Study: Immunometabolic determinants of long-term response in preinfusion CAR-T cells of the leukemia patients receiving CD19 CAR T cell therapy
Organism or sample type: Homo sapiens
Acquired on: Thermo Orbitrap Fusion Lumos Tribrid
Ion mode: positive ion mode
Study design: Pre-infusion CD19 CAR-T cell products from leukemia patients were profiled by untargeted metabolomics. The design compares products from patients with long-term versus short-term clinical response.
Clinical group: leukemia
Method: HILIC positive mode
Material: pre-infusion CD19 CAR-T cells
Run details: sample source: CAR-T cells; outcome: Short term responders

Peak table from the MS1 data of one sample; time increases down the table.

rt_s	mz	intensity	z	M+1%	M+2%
126	208.0208	1.2e5	-	-	-
126	272.0949	1.1e5	-	-	-
126	169.9860	1.1e5	-	-	-
126	184.1697	1.1e5	-	-	-
126	308.1161	1.0e5	-	-	-
126	271.0254	9.9e4	-	-	-
126	214.9881	9.9e4	-	-	-
126	334.1862	9.9e4	-	-	-
126	684.2023	9.6e4	-	-	-
126	236.1648	9.5e4	-	-	-
126	414.9898	9.5e4	-	-	-
126	263.0946	9.5e4	-	-	-
126	378.2125	9.1e4	-	-	-
126	432.2588	9.0e4	-	-	-
126	288.1806	9.0e4	-	-	-
127	179.1180	2.3e5	-	-	-
127	256.2635	1.6e5	-	-	-
127	180.9817	1.2e5	-	-	-
127	228.1236	1.1e5	-	-	-
128	325.2011	1.1e5	-	-	-
128	295.1905	1.0e5	-	-	-
128	128.1182	2.4e5	-	-	-
128	214.9833	9.8e4	-	-	-
128	192.1020	9.5e4	-	-	-
129	151.9752	1.4e5	-	-	-
129	133.1011	1.0e5	-	-	-
129	212.1645	3.3e5	-	-	-
129	396.9789	1.5e5	-	-	-
129	304.1757	1.3e5	-	-	-
129	194.0053	1.1e5	-	-	-
129	225.1123	1.0e5	-	-	-
129	225.9220	9.7e4	-	-	-
129	182.1653	9.6e4	-	-	-
129	386.1242	9.3e4	-	-	-
130	211.0106	9.7e4	-	-	-
131	115.0865	9.8e5	-	-	-
131	275.0946	1.5e5	-	-	-
131	189.1234	1.0e5	-	-	-
131	140.0818	6.8e5	-	-	-
131	122.0713	6.2e5	-	-	-
131	438.9894	1.4e5	-	-	-
131	147.0553	1.1e5	-	-	-
131	207.1380	1.0e5	-	-	-
131	272.1494	1.0e5	-	-	-
131	185.9971	9.3e4	-	-	-
131	438.3790	9.0e4	-	-	-
132	170.1175	5.5e5	-	-	-
132	109.1011	2.4e5	-	-	-
132	197.1284	2.3e5	-	-	-
132	223.9264	1.2e5	-	-	-
132	137.0590	1.2e5	-	-	-
132	254.1751	1.1e5	-	-	-
132	332.3312	1.1e5	-	-	-
132	280.2635	9.8e4	-	-	-
132	134.0964	9.0e4	-	-	-
132	361.9611	1.3e5	-	-	-
133	86.0838	2.2e5	-	-	-
133	169.0018	1.6e5	-	-	-
133	159.1573	1.3e5	-	-	-
133	196.9949	1.0e5	-	-	-
133	380.2642	9.6e4	-	-	-
134	123.0804	8.9e5	1	13	-
134	114.0913	8.7e5	-	-	-
134	209.0129	5.7e5	-	-	-
134	198.1489	4.7e5	-	-	-
134	121.1012	2.7e5	-	-	-
134	161.0960	1.3e5	-	-	-
134	126.9719	1.1e5	-	-	-
134	304.3000	1.1e5	-	-	-
134	208.1544	1.0e5	-	-	-
134	359.1249	1.0e5	-	-	-
134	126.1025	3.6e5	-	-	-
134	158.0924	1.2e5	-	-	-
134	191.1544	1.1e5	-	-	-
135	122.0713	7.6e5	-	-	-
135	112.0869	5.3e5	-	-	-
135	243.1344	2.4e5	-	-	-
135	117.1022	1.8e5	-	-	-
135	254.0241	1.7e5	-	-	-
135	188.1283	9.9e4	-	-	-
135	376.2329	1.0e5	-	-	-
136	211.9972	1.2e5	-	-	-
137	178.1088	2.6e5	-	-	-
137	175.0978	2.2e5	-	-	-
137	204.1243	2.2e5	-	-	-
137	176.0931	2.1e5	-	-	-
137	148.0870	2.0e5	-	-	-
137	76.0393	2.0e5	-	-	-
137	229.1195	1.9e5	-	-	-
137	150.1027	1.8e5	-	-	-
137	217.1196	1.7e5	-	-	-
137	134.0712	1.5e5	-	-	-
137	84.0556	1.4e5	-	-	-
137	241.1189	1.2e5	-	-	-
137	121.0760	1.2e5	-	-	-
137	220.1192	1.1e5	-	-	-
137	108.0556	1.0e5	-	-	-
137	189.1135	1.0e5	-	-	-
137	162.1025	1.0e5	-	-	-
137	168.1132	1.0e5	-	-	-
137	90.0550	9.6e4	-	-	-
137	388.2539	9.1e4	-	-	-
137	113.1073	8.9e5	-	-	-
137	270.2791	9.1e4	-	-	-
138	163.0978	7.9e5	-	-	-
138	136.0869	4.6e5	-	-	-
138	149.0822	4.2e5	-	-	-
138	190.1088	3.4e5	-	-	-
138	137.0821	3.4e5	-	-	-
138	138.1026	3.1e5	-	-	-
138	179.0928	2.8e5	-	-	-
138	165.1133	2.7e5	-	-	-
138	177.1134	2.3e5	-	-	-
138	153.1135	2.1e5	-	-	-
138	192.1244	2.0e5	-	-	-
138	216.1241	1.7e5	-	-	-
138	107.0604	1.6e5	-	-	-
138	152.0819	1.4e5	-	-	-
138	227.1836	1.3e5	-	-	-
138	165.0771	1.2e5	-	-	-
138	227.0094	1.2e5	-	-	-
138	125.0820	1.1e5	-	-	-
139	188.0928	1.9e5	-	-	-
139	246.1099	1.6e5	-	-	-
139	99.0746	1.4e5	-	-	-
139	200.0929	1.3e5	-	-	-
139	182.0925	1.3e5	-	-	-
139	184.1081	1.0e5	-	-	-
139	181.1085	9.7e4	-	-	-
139	123.0803	7.9e5	-	-	-
139	119.0815	1.7e5	-	-	-
139	149.0960	1.2e5	-	-	-
140	96.0682	1.9e5	-	-	-
140	167.0928	1.7e5	-	-	-
140	214.1082	1.1e5	-	-	-
140	278.1751	9.4e4	-	-	-
140	155.0702	9.1e4	-	-	-
141	130.0862	3.6e5	-	-	-
141	239.1643	1.1e5	-	-	-
141	152.0567	1.1e5	-	-	-
141	213.1485	1.0e5	-	-	-
141	240.1960	1.0e5	-	-	-
141	286.1650	9.7e4	-	-	-
141	126.0913	9.0e4	-	-	-
142	368.3522	3.8e5	1	24	-
142	342.3366	2.1e5	-	-	-
142	137.0790	1.6e5	-	-	-
142	352.1422	1.1e5	-	-	-
142	119.0685	1.1e5	-	-	-
142	207.1590	1.1e5	-	-	-
142	98.9841	9.3e4	-	-	-
142	140.0818	7.4e5	-	-	-
142	112.0505	4.4e5	-	-	-
142	392.2281	1.1e5	-	-	-
143	298.0970	3.3e5	-	-	-
143	209.1172	1.2e5	-	-	-
143	238.1439	1.3e5	-	-	-
143	415.2114	9.0e4	-	-	-
144	123.0998	9.6e5	-	-	-
144	170.0811	3.7e5	-	-	-
144	166.0862	1.3e5	-	-	-
144	156.9906	1.0e5	-	-	-
144	340.2844	9.9e4	-	-	-
145	115.0865	9.9e5	-	-	-
145	339.1843	1.3e5	-	-	-
145	227.1279	1.1e5	-	-	-
145	308.1162	9.1e4	-	-	-
146	135.0801	1.1e5	-	-	-
146	340.3210	1.0e5	-	-	-
146	365.1451	9.0e4	-	-	-
146	114.0913	8.8e5	-	-	-
146	161.0920	1.2e5	-	-	-
147	123.0804	7.8e5	-	-	-
148	113.1072	8.4e5	-	-	-
148	216.1238	1.5e5	-	-	-
148	228.1235	9.3e4	-	-	-
148	114.0913	8.3e5	-	-	-
148	288.2897	1.6e5	-	-	-
148	214.9880	9.5e4	-	-	-
149	123.0803	6.9e5	-	-	-
151	115.0865	9.7e5	-	-	-
151	163.0978	6.8e5	-	-	-
151	140.0818	6.8e5	-	-	-
151	122.0713	6.6e5	-	-	-
151	112.0869	4.6e5	-	-	-
151	126.1025	4.4e5	-	-	-
151	149.0822	4.0e5	-	-	-
151	101.0345	2.9e5	-	-	-
151	150.1026	1.4e5	-	-	-
151	612.1823	9.3e4	-	-	-
152	355.9525	1.2e5	-	-	-
152	114.0913	8.0e5	-	-	-
152	372.2431	2.5e5	-	-	-
152	98.9841	9.3e4	-	-	-
152	158.9724	9.0e4	-	-	-
153	123.0803	8.1e5	-	-	-
153	244.1545	1.2e5	-	-	-
153	185.0921	9.6e4	-	-	-
153	237.1486	9.0e4	-	-	-
153	186.2119	1.1e5	-	-	-
154	125.0960	1.1e5	-	-	-
154	115.0865	1.0e6	-	-	-
155	79.0416	9.8e4	-	-	-
155	239.1279	9.5e4	-	-	-
156	123.0797	7.9e5	-	-	-
156	181.1224	1.3e5	-	-	-
156	124.0523	6.0e5	-	-	-
156	178.1088	2.4e5	-	-	-
156	119.0815	2.3e5	-	-	-
156	184.1082	1.3e5	-	-	-
156	197.1172	9.1e4	-	-	-
157	274.2741	4.8e5	1	23	-
157	151.0976	4.6e5	-	-	-
157	149.0822	4.0e5	-	-	-
157	222.1489	3.5e5	-	-	-
157	138.1024	3.4e5	-	-	-
157	190.1087	3.3e5	-	-	-
157	165.1134	2.9e5	-	-	-
157	176.0930	2.5e5	-	-	-
157	204.1241	1.9e5	-	-	-
157	215.1038	1.8e5	-	-	-
157	202.2274	1.5e5	-	-	-
157	82.0651	1.4e5	-	-	-
157	231.1356	1.3e5	-	-	-
157	206.1036	9.2e4	-	-	-
158	122.0713	7.0e5	1	10	-
158	136.0869	3.6e5	-	-	-
158	167.0927	1.9e5	-	-	-
158	84.0443	1.1e5	-	-	-
158	140.0818	1.0e6	-	-	-
158	163.0977	9.1e5	-	-	-
158	76.0393	3.2e5	-	-	-
158	96.0556	2.0e5	-	-	-
158	84.0556	1.9e5	-	-	-
158	154.0975	1.6e5	-	-	-
158	125.0840	1.5e5	-	-	-
158	121.0636	1.5e5	-	-	-
158	197.1035	9.1e4	-	-	-
159	115.0501	3.8e5	-	-	-
159	101.0345	3.6e5	-	-	-
159	153.1135	1.9e5	-	-	-
159	158.0924	1.9e5	-	-	-
160	113.1072	7.5e5	-	-	-
161	202.1085	4.6e5	-	-	-
161	175.0978	2.0e5	-	-	-
161	200.0929	1.5e5	-	-	-
161	152.0819	1.3e5	-	-	-
161	214.1085	1.2e5	-	-	-
161	211.9971	1.1e5	-	-	-
161	137.0821	2.8e5	-	-	-
161	217.1196	2.2e5	-	-	-
161	257.1273	2.1e5	-	-	-
161	192.1244	1.9e5	-	-	-
161	134.0712	1.6e5	-	-	-
161	135.0665	1.0e5	-	-	-
162	358.2274	2.6e5	-	-	-
162	74.0988	1.6e5	-	-	-
162	200.1281	1.3e5	-	-	-
162	122.1005	1.1e5	-	-	-
163	132.1018	5.5e5	-	-	-
163	74.0983	2.5e5	-	-	-
163	186.2118	1.3e5	-	-	-
163	186.1490	1.2e5	-	-	-
163	211.0106	9.3e4	-	-	-
163	97.0647	3.1e5	-	-	-
163	172.1080	2.0e5	-	-	-
164	138.1025	4.0e5	-	-	-
164	96.0681	2.6e5	-	-	-
164	142.0975	1.3e5	-	-	-
164	103.0502	1.3e5	-	-	-
164	100.0631	1.2e5	-	-	-
164	108.0555	1.2e5	-	-	-
164	220.1193	1.0e5	-	-	-
164	167.0815	9.7e4	-	-	-
164	100.0586	9.7e4	-	-	-
164	93.0698	9.1e4	-	-	-
166	123.0802	7.0e5	-	-	-
166	248.0970	4.1e5	-	-	-
166	114.0913	8.8e5	-	-	-
166	124.0523	4.5e5	-	-	-
166	189.1233	9.4e4	-	-	-
167	115.0865	1.0e6	-	-	-
167	365.1452	9.9e4	-	-	-
167	98.9841	9.8e4	-	-	-
167	119.0685	9.1e4	-	-	-
167	241.1190	1.2e5	-	-	-
167	214.1082	1.0e5	-	-	-
168	141.0785	1.8e5	-	-	-
168	202.2053	1.2e5	-	-	-
168	133.1011	9.4e4	-	-	-
168	97.0647	2.7e5	-	-	-
168	316.1755	9.8e4	-	-	-
168	127.1230	9.2e4	-	-	-
169	126.1364	9.1e4	-	-	-
169	253.1185	1.0e5	-	-	-
169	255.1591	9.9e4	-	-	-
170	114.0912	8.4e5	-	-	-
170	136.0868	4.2e5	-	-	-
170	180.1383	1.3e5	-	-	-
170	310.1312	1.1e5	-	-	-
170	154.0444	1.0e5	-	-	-
170	398.9640	9.6e4	-	-	-
171	186.2119	1.1e5	-	-	-
171	361.9611	9.8e4	-	-	-
171	414.9896	9.6e4	-	-	-
171	86.0838	2.6e5	-	-	-
171	74.0983	1.5e5	-	-	-
171	74.0982	1.1e5	-	-	-
171	339.3452	9.4e4	-	-	-
173	123.0802	8.4e5	-	-	-
173	125.0709	5.6e5	-	-	-
173	100.0393	1.3e5	-	-	-
173	161.0959	9.2e4	-	-	-
174	182.0925	1.2e5	-	-	-
174	97.0647	3.0e5	-	-	-
174	137.0651	2.7e5	-	-	-
174	223.0827	1.7e5	-	-	-
174	158.0963	1.1e5	-	-	-
174	79.0416	1.1e5	-	-	-
174	156.0767	1.1e5	-	-	-
174	139.0947	1.0e5	-	-	-
175	124.0523	4.7e5	-	-	-
175	133.1011	9.5e4	-	-	-
176	178.1227	2.6e5	-	-	-
176	197.1171	1.1e5	-	-	-
176	71.0603	1.0e5	-	-	-
176	126.0913	9.6e4	-	-	-
176	140.1069	1.0e5	-	-	-
176	220.1696	1.0e5	-	-	-
177	122.0713	7.3e5	-	-	-
177	150.1026	1.3e5	-	-	-
177	149.0822	4.9e5	-	-	-
177	188.0930	1.9e5	-	-	-
177	134.0712	1.5e5	-	-	-
177	114.0742	1.3e5	-	-	-
179	97.0647	2.9e5	-	-	-
179	74.0979	1.7e5	-	-	-
179	783.5716	1.6e5	-	-	-
179	74.0983	1.6e5	-	-	-
179	122.0992	1.4e5	-	-	-
179	121.0841	1.0e5	-	-	-
179	126.1364	9.5e4	-	-	-
179	330.2639	9.0e4	-	-	-
180	100.0631	1.6e5	-	-	-
180	110.0712	9.6e5	-	-	-
180	137.0821	3.0e5	-	-	-
180	156.0767	1.1e5	-	-	-
181	186.2119	1.1e5	-	-	-
181	123.0801	6.8e5	1	15	15
181	123.0916	2.0e5	-	-	-
181	438.3789	9.4e4	-	-	-
181	377.2282	9.2e4	-	-	-
182	114.0913	8.2e5	-	-	-
182	109.0760	3.2e5	-	-	-
182	153.1135	1.9e5	-	-	-
182	186.2312	1.2e5	-	-	-
182	182.0925	1.1e5	-	-	-
182	171.1127	9.8e4	-	-	-
182	136.0868	4.0e5	-	-	-
182	179.0928	3.7e5	-	-	-
182	138.1025	3.4e5	-	-	-
182	96.0681	2.6e5	-	-	-
182	165.1134	2.4e5	-	-	-
182	166.0974	2.3e5	-	-	-
182	107.0603	2.1e5	-	-	-
182	148.0870	1.9e5	-	-	-
182	229.1194	1.6e5	-	-	-
182	181.1086	1.6e5	-	-	-
182	120.0556	1.5e5	-	-	-
182	164.1181	1.5e5	-	-	-
182	135.0798	1.5e5	-	-	-
182	100.0505	1.5e5	-	-	-
182	192.1244	1.4e5	-	-	-
182	150.1026	1.3e5	-	-	-
182	217.1196	1.3e5	-	-	-
182	121.0760	1.1e5	-	-	-
182	103.0501	1.0e5	-	-	-
183	208.0968	9.3e4	-	-	-
184	88.0757	9.4e5	-	-	-
184	139.1229	5.4e5	-	-	-
184	116.0705	2.3e5	-	-	-
184	352.1421	9.6e4	-	-	-
185	161.0821	3.6e5	-	-	-
186	129.1022	5.7e5	-	-	-
187	137.1073	2.6e5	-	-	-
187	178.2835	2.3e5	-	-	-
187	121.0635	1.8e5	-	-	-
187	168.1018	1.5e5	-	-	-
187	380.2644	1.2e5	-	-	-
187	114.0549	1.0e5	-	-	-
187	263.0945	9.5e4	-	-	-
188	146.1540	2.2e5	-	-	-
189	122.0713	8.0e5	-	-	-
189	124.0523	4.7e5	-	-	-
189	202.2274	1.1e5	-	-	-
190	311.1854	9.4e4	-	-	-
191	126.1025	3.8e5	-	-	-
191	145.0972	3.6e5	-	-	-
191	128.1181	1.3e5	-	-	-
191	158.0963	9.4e4	-	-	-
